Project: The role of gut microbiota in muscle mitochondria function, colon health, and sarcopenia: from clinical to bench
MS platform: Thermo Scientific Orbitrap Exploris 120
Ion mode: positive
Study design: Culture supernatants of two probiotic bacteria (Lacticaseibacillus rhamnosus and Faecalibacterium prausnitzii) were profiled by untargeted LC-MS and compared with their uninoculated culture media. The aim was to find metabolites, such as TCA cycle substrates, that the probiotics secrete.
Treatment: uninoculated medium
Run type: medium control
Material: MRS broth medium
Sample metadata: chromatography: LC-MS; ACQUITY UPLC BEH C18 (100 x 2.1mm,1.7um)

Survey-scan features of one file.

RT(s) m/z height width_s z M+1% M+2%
187 723.8 6.2e5 5 - - -
187 1060.7 5.4e5 3 - - -
189 234.0 3.7e6 3 - - -
189 490.1 9.4e5 3 1 22 -
189 429.9 7.3e5 2 - - -
190 156.0 1.1e6 3 - - -
190 414.2 9.7e5 3 - - -
190 547.2 7.2e5 3 1 25 -
190 191.1 6.9e5 3 - - -
190 370.1 6.9e5 3 - - -
190 395.2 5.2e5 3 1 13 -
191 509.2 1.9e6 3 1 24 -
191 315.1 1.4e6 3 1 13 17
191 228.2 1.4e6 5 - - -
191 471.3 1.2e6 3 1 22 -
191 658.2 8.0e5 3 1 31 17
191 346.1 7.9e5 3 - - -
191 452.2 6.8e5 4 - - -
191 385.2 5.2e5 3 1 15 -
191 508.2 1.8e6 3 - - -
191 332.1 1.5e6 4 1 19 6
191 620.3 1.4e6 3 1 30 -
191 466.2 7.0e5 3 1 20 -
191 810.4 6.2e5 3 1 45 -
192 674.4 2.9e6 3 1 38 7
192 712.3 2.5e6 3 1 35 13
192 173.1 1.7e6 3 - - -
192 601.2 1.4e6 5 1 25 -
192 381.2 1.4e6 3 1 17 -
192 200.1 1.4e6 3 - - -
192 603.3 1.3e6 5 1 38 -
192 198.1 1.3e6 3 - - -
192 751.4 1.1e6 5 1 40 10
192 189.1 8.9e5 6 - - -
192 303.2 8.8e5 5 1 11 -
192 213.1 7.1e5 5 - - -
192 183.1 7.0e5 3 - - -
192 497.3 6.1e5 3 1 26 -
193 245.2 1.7e6 3 - - -
193 230.1 1.6e6 3 - - -
193 464.2 1.5e6 3 1 22 -
193 184.1 1.5e6 3 - - -
193 221.1 1.1e6 3 1 10 -
193 502.2 8.2e5 3 - - -
193 161.1 3.3e6 3 - - -
193 127.1 2.1e6 3 - - -
193 428.2 1.1e6 5 1 22 -
193 422.2 6.4e5 4 - - -
194 305.1 4.6e6 3 - - -
194 343.1 3.9e6 3 1 19 -
194 248.1 8.0e5 5 1 17 -
194 766.3 7.1e5 4 1 30 -
195 563.3 6.2e6 4 1 26 10
195 276.1 4.7e6 14 - - -
195 616.2 4.4e6 3 1 27 14
195 351.2 4.4e6 3 1 13 3
195 578.3 3.2e6 3 1 32 6
195 277.1 3.0e6 3 1 10 -
195 691.3 3.0e6 3 1 35 -
195 525.3 3.0e6 5 1 24 -
195 389.1 1.8e6 3 1 15 -
195 191.1 1.7e6 3 - - -
195 341.1 1.3e6 3 - - -
195 511.3 1.3e6 3 1 24 -
195 653.4 1.2e6 3 1 37 -
195 504.2 1.0e6 3 - - -
195 542.2 9.8e5 3 - - -
195 337.2 8.5e5 4 - - -
195 167.1 7.3e5 3 - - -
195 919.4 5.7e5 5 1 45 -
195 231.1 5.2e5 3 - - -
195 306.1 2.2e6 3 - - -
195 482.2 1.4e6 3 - - -
195 444.2 1.1e6 4 - - -
195 452.2 9.6e5 3 1 19 -
195 624.3 8.4e5 3 1 38 -
195 300.1 6.9e5 3 - - -
195 414.2 6.3e5 4 - - -
195 412.2 5.8e5 5 - - -
195 180.1 5.4e5 9 - - -
196 346.1 4.4e6 3 1 11 -
196 131.1 3.0e6 3 - - -
196 257.2 2.9e6 3 - - -
196 381.2 2.2e6 7 1 13 -
196 677.3 1.8e6 3 1 30 -
196 435.2 1.7e6 3 1 18 -
196 224.1 1.3e6 4 - - -
196 326.2 1.0e6 4 - - -
196 639.3 7.4e5 3 1 25 -
196 274.1 7.0e5 7 - - -
196 310.1 6.3e5 10 - - -
196 148.1 6.2e5 3 - - -
197 491.2 3.6e6 3 1 27 -
197 758.4 3.0e6 3 1 43 14
197 215.1 3.0e6 5 - - -
197 796.4 3.0e6 3 1 44 18
197 438.2 1.1e6 5 1 19 -
197 764.3 1.1e6 3 1 37 -
197 829.4 9.8e5 3 1 45 12
197 529.2 9.4e5 3 1 28 -
197 646.3 9.0e5 5 1 35 -
197 726.4 8.7e5 5 1 44 -
197 286.1 8.3e5 3 1 10 -
197 863.4 7.5e5 5 1 49 15
197 549.2 6.7e5 7 - - -
197 608.3 4.5e6 5 1 31 -
197 169.3 2.8e6 3 - - -
197 468.2 2.1e6 5 1 16 17
197 630.2 2.0e6 3 1 27 12
197 430.2 1.5e6 5 - - -
197 84.1 1.3e6 3 - - -
197 177.1 1.2e6 5 1 8 -
197 592.3 1.1e6 4 1 28 -
197 130.1 7.2e5 4 - - -
198 686.4 1.3e6 3 1 37 -
198 422.2 6.4e5 5 - - -
199 431.2 3.1e6 3 1 21 -
199 450.2 8.1e5 3 - - -
199 488.2 7.0e5 3 1 27 -
199 748.3 6.1e5 3 - - -
199 556.3 7.2e6 3 1 28 -
199 620.3 4.7e6 3 1 33 -
199 258.1 4.3e6 3 1 10 14
199 267.1 4.0e6 3 1 9 -
199 187.1 3.7e6 2 - - -
199 582.3 3.6e6 3 1 29 -
199 509.2 3.2e6 3 1 28 -
199 1025.6 2.9e6 5 1 54 21
199 397.2 2.8e6 3 1 17 -
199 359.2 2.7e6 3 - - -
199 717.3 2.0e6 3 - - -
199 578.3 1.6e6 3 - - -
199 209.1 1.6e6 5 - - -
199 393.2 1.4e6 3 - - -
199 679.3 1.1e6 3 1 39 -
199 576.3 1.1e6 3 1 31 -
199 471.3 1.1e6 3 1 26 -
199 296.1 1.0e6 3 - - -
199 400.2 1.0e6 6 - - -
199 836.4 9.8e5 3 1 41 16
199 707.3 7.1e5 3 - - -
199 614.2 7.1e5 3 - - -
200 440.2 6.0e6 3 1 24 -
200 329.2 4.5e6 3 1 15 -
200 566.2 3.7e6 3 1 22 -
200 216.1 3.6e6 3 - - -
200 337.2 3.4e6 3 - - -
200 383.1 2.8e6 3 1 15 9
200 445.2 2.7e6 3 - - -
200 256.1 2.6e6 3 - - -
200 367.1 2.2e6 3 1 12 -
200 483.2 2.2e6 3 1 19 -
200 194.1 2.1e6 3 - - -
200 360.2 2.0e6 5 1 14 -
200 328.1 1.9e6 10 - - -
200 305.1 1.9e6 3 - - -
200 218.1 1.8e6 5 - - -
200 302.2 1.4e6 3 - - -
200 168.1 1.4e6 3 - - -
200 528.3 1.3e6 3 - - -
200 575.3 1.2e6 3 - - -
200 195.1 1.2e6 3 - - -
200 344.1 1.2e6 5 - - -
200 478.2 1.2e6 3 1 29 -
200 345.2 1.1e6 3 - - -
200 301.2 1.1e6 3 - - -
200 644.3 1.0e6 3 - - -
200 190.1 9.8e5 3 - - -
200 182.1 9.4e5 3 - - -
200 239.1 9.3e5 3 - - -
200 318.1 8.7e5 5 - - -
200 377.2 8.7e5 4 - - -
200 1063.5 8.3e5 5 1 58 -
200 562.3 8.0e5 5 - - -
200 144.1 7.7e5 3 - - -
200 198.1 7.1e5 3 - - -
200 373.3 7.0e5 3 - - -
200 375.1 6.8e5 3 - - -
200 552.2 6.6e5 2 - - -
200 355.2 6.4e5 3 - - -
200 340.2 6.2e5 3 - - -
200 157.1 5.9e5 3 - - -
200 673.3 5.8e5 3 - - -
200 357.1 5.8e5 3 - - -
200 319.2 5.3e5 4 - - -
200 241.1 5.3e5 3 - - -
200 514.3 5.2e5 4 - - -
200 690.3 5.2e5 3 - - -
201 188.1 3.0e6 3 - - -
201 207.1 1.9e6 3 1 8 -
202 588.3 7.0e6 3 1 31 7
202 283.1 6.7e6 3 1 12 -
202 766.9 5.9e6 3 1 45 -
202 767.4 5.8e6 3 - - -
202 408.2 4.3e6 4 - - -
202 711.4 3.8e6 3 1 36 -
202 196.1 3.1e6 3 - - -
202 711.9 3.0e6 3 1 14 -
202 346.2 2.9e6 3 1 14 -
202 237.1 2.0e6 3 - - -
202 327.1 2.0e6 3 - - -
202 730.4 1.6e6 4 1 37 -
202 501.3 1.6e6 3 - - -
202 275.1 1.5e6 3 - - -
202 730.9 1.5e6 4 - - -
202 272.1 1.4e6 5 - - -
202 244.1 1.3e6 3 - - -
202 775.9 1.2e6 2 - - -
202 143.1 1.2e6 4 - - -
202 242.1 1.1e6 3 - - -
202 558.3 1.1e6 3 - - -
202 786.4 1.1e6 4 - - -
202 785.9 1.0e6 4 - - -
202 204.1 1.0e6 3 - - -
202 101.1 9.6e5 3 - - -
202 228.1 8.7e5 3 - - -
202 651.3 8.5e5 3 - - -
202 417.2 8.3e5 3 - - -
202 584.3 8.3e5 3 - - -
202 622.3 7.6e5 5 - - -
202 665.4 7.3e5 3 1 41 -
202 610.3 6.9e5 3 - - -
202 739.4 6.8e5 3 1 50 -
202 784.4 6.6e5 2 - - -
202 456.3 6.6e5 3 - - -
202 765.4 6.4e5 5 - - -
202 402.2 6.1e5 3 1 31 -
202 749.4 6.0e5 2 - - -
202 291.2 6.0e5 3 - - -
202 776.4 5.7e5 7 1 78 -
202 749.9 5.6e5 2 - - -
202 613.3 5.5e5 3 - - -
202 219.1 5.2e5 3 - - -
202 505.2 5.2e5 3 - - -
203 189.1 1.9e6 3 - - -
203 353.1 1.6e6 4 1 17 -
203 859.4 1.6e6 4 1 39 -
203 253.1 1.4e6 3 - - -
203 315.2 1.1e6 3 - - -
203 722.4 1.0e6 5 - - -
203 777.9 9.0e5 4 - - -
203 778.4 6.9e5 3 - - -
203 931.5 5.6e5 3 - - -
203 821.4 4.5e6 3 1 46 -
203 320.2 1.4e6 3 - - -
203 446.2 1.3e6 4 - - -
203 316.1 7.1e5 3 - - -
203 323.1 7.0e5 6 1 19 -
203 175.1 5.7e5 14 - - -
204 191.0 8.8e5 3 - - -
205 307.0 2.6e6 3 - - -
205 256.0 7.7e6 3 - - -
205 491.1 7.5e6 3 - - -
205 409.1 7.1e6 3 - - -
205 404.0 5.1e6 3 - - -
205 520.1 2.7e6 2 - - -
205 438.1 2.1e6 2 - - -
205 389.0 1.7e6 3 - - -
205 285.0 1.4e6 7 - - -
205 362.0 1.3e6 2 - - -
205 471.0 7.5e5 2 - - -
205 174.0 6.9e5 2 - - -
205 553.1 6.1e5 3 - - -
206 732.0 7.7e6 3 - - -
206 814.0 6.0e6 3 1 20 -
206 486.0 5.3e6 3 - - -
206 655.1 5.0e6 2 - - -
206 872.0 4.9e6 3 1 31 -
206 737.1 4.6e6 2 - - -
206 896.0 4.5e6 3 1 26 -
206 582.5 4.2e6 3 - - -
206 802.0 3.3e6 2 - - -
206 705.5 3.2e6 4 - - -
206 787.5 2.9e6 3 - - -
206 954.0 2.8e6 3 1 25 -
206 720.0 2.7e6 3 - - -
206 664.5 2.7e6 3 - - -
206 819.1 2.6e6 2 - - -
206 541.5 2.6e6 3 - - -
206 594.5 2.3e6 3 - - -
206 799.5 2.3e6 3 - - -
206 556.0 2.0e6 2 - - -
206 638.0 2.0e6 3 - - -
206 623.5 2.0e6 5 - - -
206 775.5 1.8e6 3 - - -
206 635.5 1.7e6 3 - - -
206 881.5 1.6e6 3 - - -
206 665.0 1.6e6 3 - - -
206 734.5 1.5e6 2 - - -
206 652.5 1.4e6 3 - - -
206 884.0 1.4e6 3 - - -
206 811.5 1.3e6 3 - - -
206 966.0 1.2e6 2 - - -
206 502.0 1.2e6 3 - - -
206 747.0 1.2e6 3 - - -
206 688.5 1.2e6 3 - - -
206 583.0 1.2e6 3 - - -
206 858.0 1.2e6 2 - - -
206 624.0 1.0e6 4 - - -
206 800.0 1.0e6 5 - - -
206 595.0 9.6e5 4 - - -
206 893.5 8.8e5 4 - - -
206 606.5 8.6e5 3 - - -
206 905.5 7.4e5 3 - - -
206 966.5 7.1e5 5 - - -
206 823.4 5.9e5 3 - - -
206 964.0 5.5e5 3 - - -
207 925.0 7.2e6 3 1 33 8
207 609.0 5.4e6 3 1 13 -
207 527.0 5.2e6 3 - - -
207 1007.0 4.1e6 3 1 39 -
207 580.0 3.8e6 4 - - -
207 691.0 3.4e6 3 - - -
207 978.0 2.8e6 3 1 20 -
207 773.0 2.7e6 3 1 20 -
207 717.5 2.6e6 3 - - -
207 553.5 2.6e6 3 - - -
207 838.0 2.6e6 3 1 26 -
207 756.0 2.4e6 5 - - -
207 828.5 2.4e6 3 - - -
207 674.0 2.2e6 5 - - -
207 676.5 2.1e6 3 - - -
207 855.0 2.1e6 3 1 24 -
207 1089.0 2.0e6 3 - - -
207 840.5 1.9e6 3 - - -
207 758.5 1.8e6 3 - - -
207 879.0 1.7e6 3 - - -
207 922.5 1.7e6 2 - - -
207 498.0 1.6e6 5 - - -
207 509.9 1.6e6 6 - - -
207 920.0 1.4e6 3 - - -
207 729.5 1.4e6 3 - - -
207 75.4 1.3e6 3 - - -
207 770.5 1.3e6 3 - - -
207 937.0 1.3e6 3 - - -
207 647.4 1.2e6 4 - - -
207 829.0 1.1e6 3 - - -
207 908.0 1.1e6 3 - - -
207 718.0 1.1e6 5 - - -
207 1002.0 1.0e6 3 - - -
207 706.0 9.8e5 4 - - -
207 636.0 8.9e5 2 1 47 -
207 949.5 8.4e5 3 - - -
207 990.0 7.9e5 5 - - -
207 685.0 5.5e5 5 - - -
207 949.0 5.2e6 3 1 29 -
207 568.5 3.7e6 3 - - -
207 176.0 3.6e6 3 - - -
207 744.0 2.9e6 3 1 34 -
207 662.0 2.9e6 4 1 19 -
207 808.9 2.7e6 5 1 33 -
207 826.0 2.6e6 3 - - -
207 154.1 2.2e6 3 - - -
207 609.5 2.1e6 4 - - -
207 691.5 2.1e6 4 - - -
207 814.5 2.0e6 3 - - -
207 650.5 2.0e6 4 - - -
207 720.5 2.0e6 3 - - -
207 1031.0 1.9e6 3 1 44 -
207 826.5 1.9e6 3 - - -
207 890.9 1.8e6 4 - - -
207 715.0 1.8e6 4 1 30 -
207 773.5 1.7e6 3 - - -
207 797.0 1.7e6 4 - - -
207 855.5 1.7e6 3 - - -
207 744.5 1.6e6 4 - - -
207 473.0 1.6e6 5 - - -
207 662.5 1.6e6 4 - - -
207 579.0 1.6e6 5 - - -
207 550.9 1.5e6 5 - - -
207 802.5 1.4e6 3 - - -
207 908.5 1.4e6 5 - - -
207 761.5 1.3e6 3 - - -
207 703.5 1.3e6 5 - - -
207 679.5 1.3e6 3 - - -
207 633.0 1.2e6 5 - - -
207 136.0 1.2e6 3 - - -
207 767.9 1.2e6 5 - - -
207 867.5 1.1e6 4 - - -
207 391.0 1.1e6 5 - - -
207 972.9 1.1e6 4 1 44 -
207 1054.9 1.0e6 3 - - -
207 884.5 1.0e6 3 - - -
207 255.0 9.5e5 6 - - -
207 84.6 7.9e5 3 - - -
207 925.5 6.9e5 3 - - -
207 861.9 5.9e5 4 - - -
207 78.1 5.8e5 3 - - -
207 1072.5 5.2e5 3 - - -
208 246.0 6.9e6 4 - - -
208 656.0 5.1e6 3 - - -
208 644.9 4.0e6 5 1 14 -
208 726.9 3.8e6 4 1 19 -
208 738.0 3.8e6 3 - - -
208 820.1 2.7e6 3 - - -
208 732.5 2.5e6 3 - - -
208 597.5 1.6e6 4 - - -
208 902.1 1.6e6 3 - - -
208 621.5 1.5e6 3 - - -
208 580.5 1.4e6 4 - - -
